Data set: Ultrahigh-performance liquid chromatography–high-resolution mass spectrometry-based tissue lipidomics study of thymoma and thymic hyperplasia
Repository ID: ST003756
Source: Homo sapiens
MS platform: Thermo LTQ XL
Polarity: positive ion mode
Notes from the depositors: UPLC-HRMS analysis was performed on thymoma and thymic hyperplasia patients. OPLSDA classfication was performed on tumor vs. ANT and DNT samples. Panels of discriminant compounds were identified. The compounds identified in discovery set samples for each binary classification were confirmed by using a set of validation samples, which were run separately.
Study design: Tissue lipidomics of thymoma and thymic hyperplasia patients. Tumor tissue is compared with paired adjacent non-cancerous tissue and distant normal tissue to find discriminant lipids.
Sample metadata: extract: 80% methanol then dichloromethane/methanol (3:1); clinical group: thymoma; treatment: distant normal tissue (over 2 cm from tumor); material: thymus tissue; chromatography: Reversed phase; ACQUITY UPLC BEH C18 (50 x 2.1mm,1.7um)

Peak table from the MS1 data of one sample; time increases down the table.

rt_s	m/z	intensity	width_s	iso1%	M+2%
61	985.621	2.5e4	7	63	-
61	550.270	2.4e4	7	-	-
61	106.625	2.2e4	4	-	-
61	481.299	2.1e4	6	-	-
61	383.326	1.7e4	5	-	-
61	606.374	1.5e4	9	-	-
61	128.070	1.3e4	5	-	-
61	910.524	1.1e4	8	-	-
61	732.390	1.0e4	5	-	-
61	518.264	8.9e3	4	-	-
61	578.342	8.9e3	5	-	-
61	241.497	8.7e3	5	-	-
61	772.423	8.5e3	8	-	-
61	837.527	8.3e3	9	-	-
61	834.509	7.5e3	5	-	-
62	402.393	6.5e4	5	18	-
62	480.272	5.1e4	5	26	-
62	508.434	2.2e4	5	-	-
62	556.337	1.4e4	6	-	-
62	322.273	1.4e4	5	-	-
62	198.677	1.3e4	13	-	-
62	485.357	1.2e4	5	-	-
62	850.588	1.1e4	6	-	-
62	840.559	8.4e3	14	-	-
62	750.452	7.9e3	21	-	-
63	369.310	3.5e4	7	-	-
63	664.415	2.7e4	27	-	-
63	880.552	1.6e4	16	-	-
63	1129.736	1.6e4	4	-	-
63	672.420	1.3e4	7	-	-
63	734.457	1.3e4	18	-	-
63	328.320	1.1e4	4	-	-
63	438.377	1.1e4	4	-	-
63	766.448	8.8e3	7	-	-
63	892.515	7.6e3	22	-	-
63	877.523	7.5e3	12	-	-
64	116.070	4.1e4	133	-	-
64	510.353	3.8e4	6	23	-
64	688.452	3.1e4	8	36	-
64	716.395	2.9e4	8	-	-
64	552.327	1.6e4	13	-	-
64	777.541	1.5e4	6	76	-
64	799.553	1.3e4	5	122	-
64	394.351	1.1e4	6	-	-
65	297.290	9.0e4	6	11	-
65	601.333	5.4e4	6	24	-
65	618.359	4.2e4	6	28	-
65	293.258	2.6e4	6	-	-
65	384.346	2.6e4	14	-	-
65	748.473	2.4e4	8	43	-
65	755.528	1.6e4	6	102	-
65	866.573	1.4e4	13	-	-
65	712.436	1.1e4	6	-	-
65	606.411	1.1e4	9	-	-
65	580.395	1.0e4	10	-	-
65	865.559	1.0e4	13	-	-
65	764.469	9.1e3	18	-	-
65	699.368	9.0e3	9	-	-
65	790.483	8.9e3	10	-	-
65	716.548	8.3e3	6	-	-
66	482.359	8.6e4	6	19	-
66	532.337	5.3e4	6	25	-
66	314.341	4.7e4	5	-	-
66	382.439	4.1e4	6	28	-
66	838.540	3.4e4	11	43	-
66	583.321	2.7e4	6	20	-
66	694.427	2.6e4	7	53	-
66	860.524	2.3e4	16	46	-
66	733.516	2.1e4	4	68	-
66	426.342	2.0e4	6	-	-
66	624.348	1.7e4	8	-	-
66	610.333	1.2e4	8	-	-
66	672.522	1.1e4	6	-	-
66	682.390	1.0e4	7	-	-
66	518.366	8.9e3	4	-	-
66	670.389	8.7e3	4	-	-
66	536.369	8.5e3	6	-	-
66	272.258	7.5e3	14	-	-
67	678.432	7.4e4	7	34	-
67	428.372	7.3e4	6	19	-
67	508.374	5.7e4	6	30	-
67	848.562	4.5e4	11	49	-
67	438.296	3.8e4	6	16	-
67	689.489	2.6e4	5	55	-
67	850.578	2.4e4	7	52	-
67	354.336	1.6e4	6	-	-
67	736.473	1.5e4	8	46	-
67	711.502	1.5e4	7	109	-
67	628.497	1.4e4	6	-	-
67	325.320	8.3e3	6	-	-
67	870.545	8.3e3	10	-	-
67	766.483	8.1e3	7	-	-
67	1000.559	7.9e3	11	-	-
67	411.357	7.9e3	6	-	-
68	328.295	9.5e4	5	-	-
68	457.373	4.7e4	6	23	-
68	862.541	2.8e4	14	60	-
68	864.556	2.6e4	12	-	-
68	634.405	2.1e4	9	37	-
68	196.793	1.9e4	10	-	-
68	415.210	1.5e4	19	-	-
68	696.405	1.2e4	6	-	-
68	836.525	1.2e4	19	-	-
68	760.473	8.5e3	9	-	-
68	764.504	8.3e3	11	-	-
68	464.311	8.2e3	6	-	-
68	734.421	8.2e3	8	-	-
68	858.509	7.8e3	14	-	-
68	350.277	7.5e3	5	-	-
69	834.583	5.8e4	7	45	-
69	846.546	5.2e4	9	41	-
69	830.551	5.2e4	13	44	-
69	270.315	4.7e4	6	-	-
69	608.390	4.5e4	8	30	-
69	652.380	3.0e4	7	30	-
69	676.416	2.6e4	7	35	-
69	702.468	2.6e4	8	46	-
69	645.464	2.5e4	6	88	-
69	667.477	1.9e4	7	118	-
69	584.471	1.6e4	6	-	-
69	720.479	1.4e4	8	51	-
69	818.514	1.3e4	16	-	-
69	719.531	1.3e4	6	-	-
69	313.284	1.2e4	8	-	-
69	842.513	1.1e4	15	-	-
69	373.353	1.0e4	4	-	-
69	700.453	9.3e3	7	-	-
69	379.310	9.1e3	6	-	-
69	774.489	8.7e3	13	-	-
69	284.331	8.2e3	8	-	-
69	690.396	7.1e3	11	-	-
69	710.457	7.1e3	6	-	-
70	820.531	7.1e4	8	36	-
70	558.353	4.1e4	8	26	-
70	750.489	3.0e4	7	41	-
70	623.451	2.6e4	5	65	-
70	708.479	2.6e4	6	32	-
70	392.266	2.3e4	6	-	-
70	844.530	1.9e4	15	63	-
70	748.437	8.6e3	7	-	-
70	734.495	7.1e4	5	33	-
70	601.437	2.3e4	6	91	-
70	540.445	1.8e4	6	-	-
70	425.372	1.5e4	9	-	-
71	596.354	3.1e4	7	33	-
71	789.544	2.3e4	11	-	-
71	579.425	1.6e4	7	84	-
71	422.346	1.5e4	4	-	-
71	496.419	9.8e3	7	-	-
71	634.369	9.2e3	10	-	-
71	836.600	9.2e3	9	-	-
71	984.563	9.0e3	11	-	-
71	766.519	7.5e3	9	-	-
71	339.336	7.1e3	10	-	-
72	680.447	5.1e4	8	-	-
72	511.518	4.8e4	4	-	-
72	557.411	1.6e4	6	72	-
72	230.247	1.2e4	9	-	-
72	524.349	1.1e4	5	-	-
72	374.362	9.9e3	12	-	-
72	1096.786	7.9e3	5	-	-
73	328.320	9.8e4	6	16	-
73	273.290	1.5e4	6	-	-
73	561.534	8.8e3	9	-	-
73	423.430	7.9e3	7	-	-
73	386.398	7.3e3	5	-	-
74	732.479	9.3e4	8	36	5
74	550.385	4.8e4	9	22	-
74	648.421	2.8e4	9	29	-
74	680.411	1.8e4	11	49	-
74	535.398	1.5e4	6	42	-
74	1052.763	1.3e4	5	-	-
74	636.456	1.3e4	9	28	-
74	452.393	9.9e3	7	-	-
74	472.356	8.5e3	6	-	-
74	922.564	8.2e3	20	68	-
74	429.341	7.4e3	8	-	-
75	788.541	4.4e4	13	-	-
75	327.336	2.3e4	7	-	-
76	580.359	9.0e4	8	21	-
76	674.437	2.1e4	6	28	-
76	458.304	2.0e4	11	-	-
76	682.463	1.5e4	6	-	-
76	693.478	1.5e4	6	-	-
76	513.386	1.3e4	5	-	-
76	411.357	1.2e4	6	-	-
76	666.468	1.1e4	6	-	-
76	128.070	1.0e4	6	-	-
76	665.574	1.0e4	6	-	-
76	366.230	1.0e4	11	-	-
76	408.366	1.0e4	6	-	-
76	623.527	9.4e3	6	-	-
76	762.488	8.5e3	19	51	-
76	566.343	7.7e3	9	-	-
77	585.531	6.5e4	7	29	-
77	391.305	1.9e4	5	-	-
77	917.783	1.8e4	7	68	-
77	491.372	1.3e4	5	-	-
77	1008.737	1.1e4	8	59	-
77	437.372	1.0e4	6	-	-
78	137.045	3.1e4	182	-	-
78	534.353	3.1e4	9	24	-
78	803.524	2.5e4	14	-	-
78	746.493	2.4e4	7	50	-
78	829.539	1.8e4	11	-	-
78	906.568	1.6e4	24	-	-
78	196.784	1.6e4	7	-	-
78	437.192	1.4e4	11	-	-
78	822.582	1.2e4	14	43	-
78	964.710	1.0e4	7	-	-
78	461.303	9.6e3	7	-	-
78	320.234	9.0e3	8	-	-
78	294.279	8.3e3	9	-	-
78	282.269	8.2e3	8	-	-
78	621.767	8.1e3	6	84	-
78	415.351	8.1e3	4	-	-
78	923.636	7.7e3	6	83	-
78	968.567	7.4e3	16	-	-
78	368.424	7.3e3	24	-	-
78	397.341	7.3e3	7	-	-
79	691.526	4.2e4	4	34	-
79	688.452	3.8e4	7	33	-
79	353.265	3.8e4	4	-	-
79	105.042	3.2e4	8	-	-
79	228.195	2.4e4	11	-	-
79	244.190	2.2e4	7	-	-
79	408.307	1.8e4	6	-	-
79	707.500	1.8e4	5	-	-
79	344.261	1.6e4	6	-	-
79	634.534	1.6e4	4	-	-
79	682.517	1.4e4	7	-	-
79	417.321	1.3e4	6	-	-
79	685.516	1.0e4	6	-	-
79	534.414	1.0e4	6	-	-
79	318.240	9.8e3	8	-	-
79	690.530	8.6e3	4	-	-
79	386.325	7.1e3	7	-	-
80	340.393	2.5e4	5	-	-
80	348.310	2.0e4	7	-	-
80	622.369	1.7e4	7	-	-
80	920.685	1.3e4	8	-	-
80	864.521	1.3e4	13	-	-
80	686.572	1.1e4	6	50	-
80	606.374	1.1e4	9	-	-
80	901.622	1.0e4	7	92	-
80	406.328	8.7e3	9	-	-
80	880.515	7.8e3	15	-	-
80	861.667	7.3e3	8	47	-
81	608.390	4.2e4	8	31	-
81	828.536	3.6e4	16	-	-
81	302.305	3.1e4	20	14	-
81	401.246	1.9e4	7	21	-
81	820.567	1.4e4	9	58	-
81	715.536	1.2e4	8	61	-
81	354.254	9.2e3	7	-	-
81	607.093	8.4e3	4	103	-
81	632.390	8.3e3	9	-	-
81	198.678	8.1e3	20	-	-
82	384.346	2.4e4	15	16	-
82	876.658	1.8e4	6	68	21
82	879.607	1.2e4	7	91	-
82	364.341	8.9e3	8	-	-
82	760.509	8.2e3	23	-	-
82	792.574	8.1e3	9	-	-
83	690.467	2.9e4	9	35	-
83	835.583	2.5e4	8	66	-
83	857.597	1.7e4	6	99	-
83	592.417	1.2e4	6	67	-
83	198.680	7.7e3	15	-	-
83	846.510	7.5e3	33	52	-
84	802.521	6.1e4	12	-	-
84	703.536	2.3e4	8	37	-
84	832.632	2.1e4	6	41	-
84	563.066	1.5e4	6	116	-
84	577.742	1.4e4	6	78	-
84	114.065	1.2e4	25	-	-
84	428.327	9.3e3	7	-	-
84	892.588	9.1e3	27	-	-
85	646.405	1.4e4	7	32	-
86	130.158	3.2e4	39	-	-
86	788.606	2.3e4	6	44	-
86	162.112	2.3e4	12	-	-
86	813.570	2.2e4	7	91	-
86	429.404	1.7e4	20	29	-
86	548.391	1.3e4	6	145	-
86	628.193	7.5e3	6	-	-
87	460.268	7.8e4	13	21	-
87	792.060	2.6e4	7	26	-
87	812.541	2.1e4	16	51	-
87	888.557	1.4e4	28	50	-
87	558.435	1.2e4	7	29	-
87	930.565	7.6e3	20	-	-
88	904.550	4.3e4	15	43	-
88	744.581	2.0e4	7	40	-
88	510.390	1.9e4	7	-	-
88	872.561	9.5e3	35	-	-
88	708.479	9.2e3	14	-	-
88	426.465	7.5e3	5	-	-
89	769.545	3.5e4	8	98	-
89	920.544	2.1e4	15	60	-
89	321.289	1.7e4	5	-	-
89	533.717	1.2e4	7	81	-
89	519.041	8.4e3	6	59	-
89	721.482	7.2e3	16	-	-
90	826.533	2.9e4	15	40	-
90	890.572	1.4e4	28	-	-
90	859.585	9.4e3	21	-	-
91	466.328	5.1e4	6	14	-
91	747.532	5.0e4	6	68	-
91	700.554	1.8e4	6	33	-
91	341.315	1.1e4	13	-	-
91	866.572	9.4e3	22	59	-
91	716.483	8.8e3	8	39	-
92	852.594	8.4e4	10	38	9
92	409.330	2.4e4	7	21	-
92	454.387	1.6e4	6	22	-
92	876.592	1.2e4	20	-	-
92	950.557	7.6e3	17	44	-
93	725.519	5.5e4	7	84	-
93	824.518	3.3e4	8	44	-
93	636.421	3.3e4	9	32	-
93	902.533	3.0e4	12	47	-
93	704.484	2.8e4	10	37	21
93	858.582	1.7e4	20	-	-
94	656.528	1.8e4	7	37	-
94	581.404	8.0e3	7	-	-
95	356.326	7.7e4	6	13	-
95	703.506	7.2e4	6	55	-
95	834.584	6.0e4	11	-	-
95	401.384	2.3e4	6	21	-
95	857.571	7.6e3	19	-	-
96	382.342	6.4e4	6	13	-
96	850.578	3.2e4	15	-	-
97	681.493	7.5e4	7	65	-
97	427.399	1.9e4	7	21	-
97	874.577	1.7e4	25	55	-
97	324.216	7.3e3	18	-	-
98	407.341	1.7e4	6	24	-
98	612.502	1.4e4	6	39	-
98	477.378	1.0e4	7	22	-
98	172.133	9.6e3	92	-	-
99	659.480	8.2e4	7	73	-
99	167.012	4.1e4	130	-	-
100	866.608	2.2e4	12	57	13
100	851.581	1.5e4	17	-	-
100	794.551	1.1e4	12	63	-
101	637.467	8.9e4	6	65	-
101	568.476	1.1e4	7	25	-
101	311.305	7.6e3	7	-	-
101	196.785	7.4e3	9	-	-
102	470.361	5.0e4	5	20	-
102	186.043	3.5e4	115	-	-
102	486.392	1.8e4	5	33	-
103	832.568	6.0e4	34	41	-
103	425.304	3.9e4	6	16	-
103	441.334	2.1e4	6	25	-
103	423.324	1.1e4	7	-	-
103	540.424	9.5e3	8	40	-
104	615.453	7.3e4	6	59	-
104	355.331	4.0e4	6	11	-
104	832.530	1.0e4	28	38	-
104	447.324	8.7e3	6	-	-
104	565.565	7.5e3	8	43	-
105	576.460	1.1e4	6	35	-
105	764.505	1.0e4	13	34	-
106	816.573	5.5e4	23	39	8
106	850.614	3.7e4	24	40	-
106	536.369	1.3e4	7	21	-
106	1168.847	1.3e4	7	51	36
106	524.450	9.4e3	7	25	-
106	196.786	8.3e3	12	-	-
107	301.321	2.9e4	7	14	-
108	283.274	2.4e4	6	14	-
108	332.291	1.3e4	5	-	-
108	552.400	9.0e3	9	36	-
109	327.336	8.9e4	6	15	-
109	355.367	1.9e4	11	22	-
110	571.428	5.7e4	7	42	-
110	1124.820	1.4e4	6	64	19
111	798.562	1.7e4	23	-	-
111	848.597	7.4e3	14	59	-
112	436.341	5.8e4	8	-	-
112	309.289	1.3e4	7	19	-
113	549.414	5.4e4	6	51	-
114	177.033	1.0e5	45	-	-
114	1080.795	1.3e4	9	66	24
114	484.397	9.5e3	7	26	-
116	184.169	1.0e4	179	-	-
116	456.367	8.1e3	8	27	-
117	527.401	4.9e4	6	42	-
117	799.565	7.9e3	24	38	-
117	464.394	7.8e3	8	-	-
117	748.510	7.5e3	15	56	-
118	1036.768	1.9e4	7	48	15
118	419.336	1.0e4	7	-	-
118	790.541	9.8e3	12	24	-
120	118.086	1.0e5	5	-	-
120	401.340	3.9e4	6	16	-
120	376.341	2.1e4	8	23	-
120	563.257	1.1e4	8	22	-
